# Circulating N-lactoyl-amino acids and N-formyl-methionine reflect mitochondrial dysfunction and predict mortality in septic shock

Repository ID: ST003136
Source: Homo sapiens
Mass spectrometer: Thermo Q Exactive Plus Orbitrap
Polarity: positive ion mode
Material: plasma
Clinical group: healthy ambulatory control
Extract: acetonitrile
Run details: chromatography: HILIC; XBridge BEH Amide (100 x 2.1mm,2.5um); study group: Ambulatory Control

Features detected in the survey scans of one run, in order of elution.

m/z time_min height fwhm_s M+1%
660.064 3.66 1.6e5 23 -
124.039 3.66 1.5e5 21 -
230.047 3.66 1.2e5 23 -
723.052 3.66 8.5e4 19 -
419.552 3.66 8.5e4 14 -
271.227 3.66 6.9e4 18 -
141.999 3.66 6.2e4 9 -
310.550 3.66 4.9e4 16 -
267.979 3.66 4.8e4 9 -
548.064 3.66 4.4e4 11 -
95.024 3.66 4.2e4 22 -
301.139 3.66 4.2e4 9 -
207.113 3.66 4.0e4 9 -
819.072 3.66 4.0e4 18 -
821.070 3.66 3.9e4 23 -
231.170 3.66 3.2e4 15 -
981.078 3.66 3.2e4 9 -
391.053 3.68 1.0e6 20 -
177.044 3.68 9.9e5 20 -
179.041 3.68 9.7e5 20 -
130.050 3.68 9.7e5 6 5
393.050 3.68 9.7e5 20 -
285.047 3.68 7.7e5 19 -
319.165 3.68 7.1e5 9 18
497.059 3.68 6.9e5 23 -
100.051 3.68 6.8e5 10 -
442.059 3.68 6.1e5 21 -
190.098 3.68 5.9e5 5 9
707.076 3.68 5.2e5 24 8
395.047 3.68 5.2e5 18 -
283.050 3.68 4.6e5 21 -
552.060 3.68 4.6e5 24 -
389.056 3.68 4.5e5 19 -
554.057 3.68 4.5e5 16 46
553.059 3.68 3.8e5 21 -
716.062 3.68 3.7e5 24 -
243.134 3.68 3.4e5 10 -
304.129 3.68 3.2e5 5 -
181.038 3.68 3.1e5 21 -
503.051 3.68 3.0e5 23 -
79.228 3.68 2.8e5 21 -
344.041 3.68 2.7e5 20 -
148.043 3.68 2.7e5 9 -
91.054 3.68 2.7e5 7 -
84.045 3.68 2.6e5 10 -
495.062 3.68 2.5e5 20 -
199.083 3.68 2.4e5 11 -
79.006 3.68 2.2e5 19 -
339.048 3.68 2.2e5 16 -
280.155 3.68 2.1e5 9 23
79.450 3.68 2.1e5 21 -
181.072 3.68 1.9e5 11 -
605.062 3.68 1.9e5 19 42
248.092 3.68 1.7e5 5 -
289.041 3.68 1.6e5 21 -
445.054 3.68 1.5e5 14 -
658.066 3.68 1.3e5 26 -
147.076 3.68 1.3e5 7 -
341.044 3.68 1.2e5 19 -
247.108 3.68 1.1e5 4 -
872.076 3.68 1.0e5 22 -
609.056 3.68 1.0e5 22 -
656.069 3.68 1.0e5 19 -
875.072 3.68 9.2e4 27 -
173.071 3.68 9.1e4 7 -
505.048 3.68 9.0e4 25 -
603.064 3.68 8.9e4 23 49
147.581 3.68 8.3e4 5 -
876.071 3.68 8.3e4 18 74
418.553 3.68 7.9e4 19 -
158.154 3.68 7.8e4 6 -
392.050 3.68 7.6e4 16 -
417.555 3.68 7.3e4 16 -
136.076 3.68 6.9e4 10 -
157.072 3.68 6.4e4 11 -
295.158 3.68 6.1e4 6 -
443.057 3.68 5.4e4 7 -
715.091 3.68 5.3e4 15 -
366.549 3.68 4.8e4 13 -
549.064 3.68 4.7e4 16 -
105.034 3.68 4.7e4 10 -
611.053 3.68 4.4e4 7 -
71.037 3.68 4.4e4 19 -
715.128 3.68 4.1e4 14 -
870.078 3.68 3.8e4 19 -
79.894 3.68 3.7e4 20 -
346.038 3.68 3.7e4 19 -
552.559 3.68 3.6e4 19 -
129.102 3.68 3.4e4 38 -
297.243 3.68 3.3e4 10 -
554.556 3.68 3.3e4 18 -
253.216 3.68 3.0e4 18 -
507.045 3.68 3.0e4 7 -
292.158 3.70 1.0e6 27 19
144.066 3.70 6.0e5 15 12
127.050 3.70 5.0e5 10 10
287.044 3.70 5.0e5 21 -
114.055 3.70 2.9e5 17 -
146.583 3.70 2.5e5 6 -
159.077 3.70 2.3e5 11 -
397.045 3.70 1.9e5 18 -
172.097 3.70 1.8e5 16 -
99.055 3.70 1.8e5 124 -
232.044 3.70 1.7e5 23 -
128.046 3.70 1.5e5 14 -
205.064 3.70 1.5e5 7 -
98.060 3.70 1.4e5 16 -
158.081 3.70 1.3e5 16 -
873.076 3.70 1.1e5 25 -
234.041 3.70 7.6e4 23 -
145.061 3.70 7.5e4 9 -
132.066 3.70 7.4e4 17 -
224.092 3.70 7.0e4 7 -
108.081 3.70 6.6e4 7 -
118.050 3.70 6.5e4 14 -
131.082 3.70 6.4e4 12 -
420.550 3.70 5.6e4 20 -
180.066 3.70 5.6e4 12 -
171.076 3.70 5.2e4 7 -
167.107 3.70 4.9e4 14 -
421.549 3.70 4.5e4 18 -
147.084 3.70 4.2e4 9 -
113.046 3.70 3.8e4 22 -
173.092 3.70 3.3e4 26 -
178.061 3.70 3.2e4 9 -
140.034 3.70 3.0e4 7 -
203.049 3.72 6.3e5 4 -
321.133 3.72 3.8e5 5 -
76.039 3.72 2.7e5 11 -
146.081 3.72 1.9e5 5 -
141.066 3.72 1.7e5 12 -
204.087 3.72 1.7e5 5 -
217.107 3.72 1.2e5 6 -
126.091 3.72 1.2e5 21 -
86.060 3.72 1.2e5 27 -
138.055 3.72 1.1e5 15 -
160.097 3.72 1.0e5 6 -
153.091 3.72 9.4e4 6 -
100.039 3.72 9.2e4 19 -
90.055 3.72 8.5e4 22 -
126.022 3.72 7.7e4 6 -
107.086 3.72 7.7e4 7 -
190.107 3.72 6.7e4 19 -
126.055 3.72 6.3e4 16 -
239.091 3.72 6.2e4 4 -
113.071 3.72 6.1e4 65 -
155.056 3.72 6.0e4 5 -
153.066 3.72 5.6e4 31 -
174.076 3.72 5.5e4 7 -
166.086 3.72 5.5e4 16 -
93.065 3.72 5.1e4 17 -
154.050 3.72 5.1e4 14 -
140.046 3.72 4.6e4 14 -
173.081 3.72 4.6e4 15 -
109.101 3.72 4.2e4 24 -
235.118 3.72 4.1e4 5 -
171.102 3.72 3.7e4 5 -
81.070 3.72 3.6e4 20 -
112.076 3.72 3.3e4 30 -
500.285 3.72 3.2e4 7 -
151.075 3.72 3.0e4 7 -
170.118 3.74 1.1e6 5 -
188.128 3.74 4.6e5 9 -
125.071 3.74 4.4e5 15 -
123.055 3.74 3.1e5 11 -
153.041 3.74 2.9e5 6 -
361.166 3.74 2.7e5 9 -
142.123 3.74 2.3e5 5 -
187.071 3.74 2.2e5 9 -
182.048 3.74 2.1e5 4 -
97.076 3.74 1.6e5 10 -
255.098 3.74 1.1e5 4 -
272.186 3.74 1.1e5 9 -
301.118 3.74 9.6e4 15 -
186.076 3.74 9.0e4 7 -
155.070 3.74 6.4e4 31 -
135.080 3.74 6.1e4 47 -
168.066 3.74 6.1e4 9 -
252.054 3.74 5.0e4 6 -
154.061 3.74 4.6e4 28 -
140.082 3.74 4.6e4 15 -
160.060 3.74 4.6e4 6 -
190.144 3.74 4.1e4 10 -
156.102 3.74 4.1e4 21 -
204.123 3.74 4.0e4 15 -
101.060 3.74 3.2e4 12 -
346.132 3.74 3.2e4 30 -
246.124 3.74 3.0e4 7 -
271.092 3.76 2.5e5 9 15
85.028 3.76 2.0e5 4 -
175.071 3.76 1.1e5 10 -
344.139 3.76 1.1e5 7 -
238.107 3.76 8.0e4 7 -
265.108 3.76 5.0e4 9 -
71.061 3.76 3.5e4 34 -
225.005 3.76 3.1e4 7 -
196.061 3.79 5.0e5 6 -
150.113 3.79 3.3e5 6 -
466.316 3.79 1.5e5 9 24
448.306 3.79 6.8e4 7 -
